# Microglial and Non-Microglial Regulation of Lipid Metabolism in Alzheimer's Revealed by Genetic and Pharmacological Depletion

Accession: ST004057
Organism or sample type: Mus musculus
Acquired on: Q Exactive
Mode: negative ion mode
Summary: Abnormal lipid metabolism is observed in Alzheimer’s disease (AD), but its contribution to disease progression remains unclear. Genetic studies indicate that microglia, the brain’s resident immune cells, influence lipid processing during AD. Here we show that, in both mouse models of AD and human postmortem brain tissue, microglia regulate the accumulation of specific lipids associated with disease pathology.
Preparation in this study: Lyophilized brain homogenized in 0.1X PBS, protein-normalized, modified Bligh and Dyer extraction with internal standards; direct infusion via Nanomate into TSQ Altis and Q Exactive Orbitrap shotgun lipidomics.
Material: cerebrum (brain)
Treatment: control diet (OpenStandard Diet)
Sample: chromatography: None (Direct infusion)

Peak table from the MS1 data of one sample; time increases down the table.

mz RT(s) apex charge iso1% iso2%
886.605 91 3.9e3 - - -
742.955 91 3.8e3 - - -
716.520 91 3.6e3 - - -
674.967 91 3.2e3 - - -
760.439 91 1.3e4 - - -
859.426 91 1.2e4 - - -
959.420 91 1.1e4 - - -
924.920 91 8.7e3 - - -
728.903 91 8.2e3 - - -
593.951 91 6.7e3 - - -
757.935 91 5.0e3 - - -
558.978 91 3.4e3 - - -
676.440 92 1.7e4 - - -
943.425 92 7.2e3 - - -
617.560 94 5.3e2 - - -
617.597 94 4.0e2 - - -
617.445 94 7.0e2 - - -
677.637 97 1.5e2 - - -
617.621 99 1.4e2 - - -
617.431 99 7.3e2 - - -
617.421 100 6.3e2 - - -
617.368 101 7.2e2 - - -
617.390 101 6.7e2 - - -
617.382 101 6.5e2 - - -
677.642 101 1.6e2 - - -
617.374 104 6.8e2 - - -
665.749 104 3.3e2 - - -
617.289 105 8.0e2 - - -
617.309 105 8.0e2 - - -
617.319 105 7.1e2 - - -
677.638 106 1.8e2 - - -
611.907 112 1.8e4 - - -
640.966 112 1.7e4 - - -
606.944 112 1.5e4 - - -
597.448 112 1.5e4 - - -
624.971 112 1.9e4 - - -
760.901 112 1.4e4 - - -
550.948 113 1.6e4 - - -
953.942 114 1.7e4 - - -
602.970 115 1.6e4 - - -
